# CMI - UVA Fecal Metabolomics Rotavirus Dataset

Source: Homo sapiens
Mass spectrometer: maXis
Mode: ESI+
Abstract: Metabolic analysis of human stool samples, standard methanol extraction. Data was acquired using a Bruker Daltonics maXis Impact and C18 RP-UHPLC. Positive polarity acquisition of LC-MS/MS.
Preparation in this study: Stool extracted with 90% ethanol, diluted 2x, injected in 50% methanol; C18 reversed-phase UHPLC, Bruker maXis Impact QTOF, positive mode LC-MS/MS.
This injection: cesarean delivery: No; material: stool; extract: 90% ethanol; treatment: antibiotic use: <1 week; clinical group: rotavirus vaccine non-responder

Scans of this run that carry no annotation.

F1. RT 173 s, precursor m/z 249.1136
M/Z|int
86.0954|92
95.0570|77
115.0542|163
117.0669|58
118.0876|104
124.0767|50
129.0685|103
130.0740|52
134.0436|53
141.0689|72
142.0761|57
144.0574|137
145.0655|57
145.0973|84
157.0654|129
158.0709|56
159.0813|155
160.0548|50
160.1060|58
161.0992|57
172.0513|62
173.0589|85
175.0915|54
180.1024|67
187.0754|119
189.0970|66
190.0968|51
191.0695|68
203.0710|73
204.0820|87
221.1261|62
229.1726|51
230.1719|53
231.1085|52
234.1472|121
249.1129|999

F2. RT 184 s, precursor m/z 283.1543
M/Z|int
83.0487|245
86.0964|225
95.0597|303
95.0851|323
99.0430|587
101.0580|184
101.0987|186
108.0447|225
119.0852|470
130.0660|261
135.0807|231
146.0695|200
147.1122|195
148.1177|192
158.0982|223
161.0980|259
165.0730|392
177.1660|211
179.0669|214
181.1258|276
183.1026|565
195.1138|206
200.1454|278
203.1319|225
217.1826|231
228.1379|345
246.1523|415
247.1735|253
249.1855|186
253.0874|273
263.1890|209
264.1608|442
264.1957|214
275.2082|267
281.2272|239
283.1519|999

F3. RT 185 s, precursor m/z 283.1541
M/Z|int
79.0529|74
81.0713|102
82.0654|148
86.0945|119
93.0740|89
98.9754|79
101.0604|120
107.0502|80
107.0873|129
119.0868|90
121.0644|82
121.0997|78
123.0804|141
125.0582|81
137.0506|128
139.1107|82
143.1658|73
156.1400|89
158.0976|79
164.0718|79
169.1013|74
184.1084|85
187.1118|102
189.1296|75
221.1208|88
225.1067|95
231.2937|75
236.1709|78
237.1932|100
246.1764|90
249.1861|112
251.1406|105
264.1617|116
269.1415|179
281.2225|255
283.1544|999

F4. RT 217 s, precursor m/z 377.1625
M/Z|int
105.0322|69
117.0012|23
145.0704|27
160.9909|177
179.0022|202
197.0121|156
197.0825|117
206.0892|70
215.0236|102
258.1026|999
259.1058|42
260.0981|45
295.0813|57
361.2877|23

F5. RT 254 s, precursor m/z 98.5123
M/Z|int
91.9458|463
96.0094|999

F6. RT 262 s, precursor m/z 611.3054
M/Z|int
95.0911|48
97.0991|45
99.0824|36
109.1031|53
125.0957|49
126.0949|38
133.1029|60
157.0987|55
159.1188|44
167.1072|38
171.1012|43
187.1170|38
197.0798|100
211.0934|73
233.0530|38
241.1393|53
252.1264|35
263.2406|35
271.0329|35
300.1387|56
320.2583|37
367.2076|38
397.1624|39
401.2308|56
437.2216|59
512.3088|36
531.2621|44
556.3993|47
559.3187|54
576.3283|40
590.4045|45
608.3486|39
608.4036|39
609.3116|77
609.3467|99
611.3026|999

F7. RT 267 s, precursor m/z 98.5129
M/Z|int
82.0641|310
85.0202|276
87.0031|999
88.0256|448
96.0122|873

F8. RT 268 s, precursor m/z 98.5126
M/Z|int
82.0649|579
87.0039|999
88.0243|819
97.0025|360

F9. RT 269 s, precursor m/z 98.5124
M/Z|int
82.0783|711
85.0201|999
87.0062|779
88.0045|474
88.0259|610
96.0097|948
97.0080|525

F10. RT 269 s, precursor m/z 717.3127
M/Z|int
131.0750|27
149.0950|26
154.0858|25
155.0836|37
167.0883|41
169.1030|33
181.8379|23
182.1093|26
196.0958|32
197.1049|28
199.1170|26
208.1154|25
211.1231|47
221.0677|25
225.1049|107
239.1193|36
240.1297|31
253.1398|39
257.1494|31
271.1469|55
272.1516|31
279.1778|39
299.1409|999
299.1918|27
300.1470|138
302.3040|28
308.1825|29
364.1924|23
365.3125|24
373.1621|37
431.1841|149
432.1801|80
446.2235|24
583.2748|26
709.9366|24
715.3599|34

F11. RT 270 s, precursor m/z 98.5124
M/Z|int
79.0202|307
82.9969|280
87.0045|999
96.0105|789

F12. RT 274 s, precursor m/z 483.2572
M/Z|int
81.0709|57
93.0700|72
97.1009|45
125.0977|88
133.1007|103
147.1204|122
149.9612|55
156.1137|49
157.1037|52
159.1139|65
161.0833|44
169.0835|51
171.1029|44
171.1142|47
178.0922|46
186.1269|45
189.1144|44
195.0964|46
205.1059|45
208.0749|44
219.1054|45
269.1004|47
281.0909|47
299.1122|49
301.1034|71
313.2216|51
334.1750|51
426.6749|61
466.3052|45
467.3104|56
476.3459|55
480.2584|44
480.3223|83
481.3127|65
481.3654|67
483.2587|999

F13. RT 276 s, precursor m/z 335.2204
M/Z|int
86.0962|44
106.0387|46
107.0852|59
130.0634|48
137.0167|52
144.0811|57
145.1007|80
147.0853|62
149.0595|41
151.0803|38
153.0585|65
160.0062|51
161.1367|39
163.0315|45
166.0554|58
169.0973|50
170.1113|49
176.0735|72
180.0935|38
180.2047|43
191.0609|77
205.1075|52
215.1798|45
222.0785|39
256.2115|45
261.0348|55
263.1185|46
266.0591|48
281.2456|41
285.1932|46
290.1788|48
291.2480|43
305.0773|44
321.2538|43
333.2439|57
335.2247|999

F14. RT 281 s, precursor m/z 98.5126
M/Z|int
87.0046|293
88.0042|403
96.0102|999
97.0083|321

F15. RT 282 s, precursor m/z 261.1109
M/Z|int
81.0719|118
103.0355|64
108.9417|70
109.1023|76
121.1040|47
122.0324|87
145.9642|62
150.1245|23
160.0747|80
161.0446|76
161.1431|85
161.9989|43
163.0277|60
168.0566|43
169.0272|21
170.1585|21
183.0054|58
186.9854|54
210.1645|62
227.0397|50
231.1030|50
251.0305|49
257.1295|68
257.1657|128
261.1146|999

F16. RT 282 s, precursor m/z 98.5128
M/Z|int
77.9993|368
80.9781|481
86.9546|377
87.0063|396
88.0054|650
88.0243|292
91.0090|744
96.0080|999

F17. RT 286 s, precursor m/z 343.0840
M/Z|int
77.0393|106
95.0487|33
105.0337|999
106.0383|64
132.9734|35
149.0603|524
150.0636|51
150.9842|41
162.9819|24
212.9869|33
226.9877|21
265.0136|74
267.0182|64
269.0105|25
283.0276|205
284.0335|27
285.0286|96
287.0235|32

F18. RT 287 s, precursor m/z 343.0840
M/Z|int
77.0392|101
105.0339|999
106.0381|95
149.0603|667
150.0642|78
150.9826|22
153.9930|29
162.9805|24
163.0766|24
170.9950|23
212.9833|26
214.9885|28
232.9988|21
265.0156|73
267.0182|94
269.0141|54
281.0358|27
283.0283|244
284.0301|40
285.0276|134
286.0330|23
287.0240|54

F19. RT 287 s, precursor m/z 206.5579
M/Z|int
77.0376|78
78.0403|30
81.0320|39
95.0469|36
96.0521|70
105.0334|999
106.0357|106
106.8876|52
117.0039|36
124.0548|48
141.0664|53
147.9858|34
150.9804|23
160.9930|389
164.9667|31
165.9942|22
179.0056|80
184.0009|35
194.9746|29
195.0440|53
197.0135|398
204.0557|119

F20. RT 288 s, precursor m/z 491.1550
M/Z|int
105.0338|163
149.0606|162
160.9921|67
179.0030|43
197.0131|49
215.0235|33
334.0981|999
335.1016|74
475.1107|26

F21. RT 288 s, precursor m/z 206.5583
M/Z|int
77.0410|78
77.9929|21
81.0333|44
82.0715|34
105.0326|999
106.0371|47
115.0043|32
117.0011|35
121.9983|36
123.0456|29
147.9880|36
149.0971|65
149.9861|32
160.9924|135
161.9952|87
164.9614|47
164.9848|38
167.9589|31
170.9955|35
177.0027|40
179.0052|279
194.9663|58
195.0056|52
195.0534|92
197.0140|253
198.0207|26
202.2401|26

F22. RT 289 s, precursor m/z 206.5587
M/Z|int
84.0797|38
93.0624|43
95.0507|22
99.0645|41
105.0342|999
105.9438|26
113.9630|25
121.0688|49
121.1062|46
132.9771|42
133.0900|36
137.1310|36
139.0177|48
147.9778|29
149.0596|37
150.1300|29
150.9832|44
151.0382|30
153.1067|31
160.0392|31
160.9895|71
161.0603|33
161.9906|45
163.1210|64
178.0648|31
179.0034|31
187.1159|68
197.0105|89
198.0166|21
199.0212|38
205.0320|34
205.0515|58

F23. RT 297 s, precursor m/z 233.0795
M/Z|int
77.0385|118
80.0065|114
95.0848|159
96.0173|124
96.0534|83
102.9768|118
105.0337|114
135.1189|104
149.9392|111
161.0127|135
161.8416|149
175.0749|114
209.0265|149
219.0171|111
233.0808|999

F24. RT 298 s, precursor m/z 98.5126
M/Z|int
77.9972|182
79.0145|303
87.0052|999
88.0048|379
95.0106|288
95.9486|235
96.0102|379

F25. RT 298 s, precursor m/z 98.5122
M/Z|int
76.0200|823
82.0570|588
87.0021|999
87.0642|235
88.0050|588
88.0231|744
94.0276|725

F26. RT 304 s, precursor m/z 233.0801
M/Z|int
101.0194|102
102.9727|124
105.0322|124
115.9682|134
122.8356|118
122.9547|73
130.9984|96
141.1166|57
150.9408|128
153.9908|99
154.9430|109
157.9693|99
167.0940|99
181.0401|118
184.8271|89
197.0096|105
212.9900|93
215.0218|80
220.0918|172
231.1475|102
233.0808|999

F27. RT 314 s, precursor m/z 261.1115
M/Z|int
81.0720|139
82.0445|71
82.9770|90
97.9684|50
105.0708|79
109.0990|65
117.0683|81
130.0661|71
132.9957|77
139.0745|56
145.1036|56
167.1384|79
170.0792|69
174.1108|54
192.0576|75
201.1302|35
201.9949|87
202.1341|87
211.1660|79
221.0876|71
228.1840|83
240.1376|69
259.1222|50
261.1133|999

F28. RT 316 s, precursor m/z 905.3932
M/Z|int
145.1039|114
155.0880|133
167.0843|172
179.1158|80
195.1151|82
201.0717|80
209.1335|500
210.1380|155
223.0557|101
264.1691|115
273.1036|88
284.1261|90
289.1071|75
291.1135|128
335.1906|90
347.1791|80
383.1924|103
408.2150|98
425.2221|138
467.2191|85
478.7860|87
485.2407|258
492.8260|82
545.2657|154
569.6931|87
605.2851|189
605.3755|88
665.2914|80
665.3325|104
725.3237|159
845.3812|80
846.3916|77
875.5914|79
902.5770|83
903.5864|91
905.3923|999

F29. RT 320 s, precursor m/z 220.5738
M/Z|int
77.0407|131
81.0338|60
105.0337|999
106.0313|41
116.9055|32
117.9465|43
118.9794|52
119.0545|72
132.9748|21
135.9864|43
147.9851|99
155.9329|49
160.9922|180
162.9810|24
164.0034|35
165.9940|31
167.9274|51
178.1212|49
179.0025|142
188.0016|44
194.9434|56
197.0107|217
199.0064|43
200.9882|90
205.0082|74
209.0319|86
210.9603|32
210.9917|43
211.8589|29
215.0268|183
216.0244|44
216.2765|33

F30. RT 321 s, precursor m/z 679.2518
M/Z|int
87.0432|32
105.0375|21
166.0889|23
170.9972|23
183.0949|28
203.1443|30
210.0415|21
269.9978|20
280.3210|21
294.7532|26
335.2106|30
337.1080|999
337.2304|24
338.1088|195
339.1158|38
365.1380|492
366.1428|91
367.1538|21
676.5016|27
677.4521|21
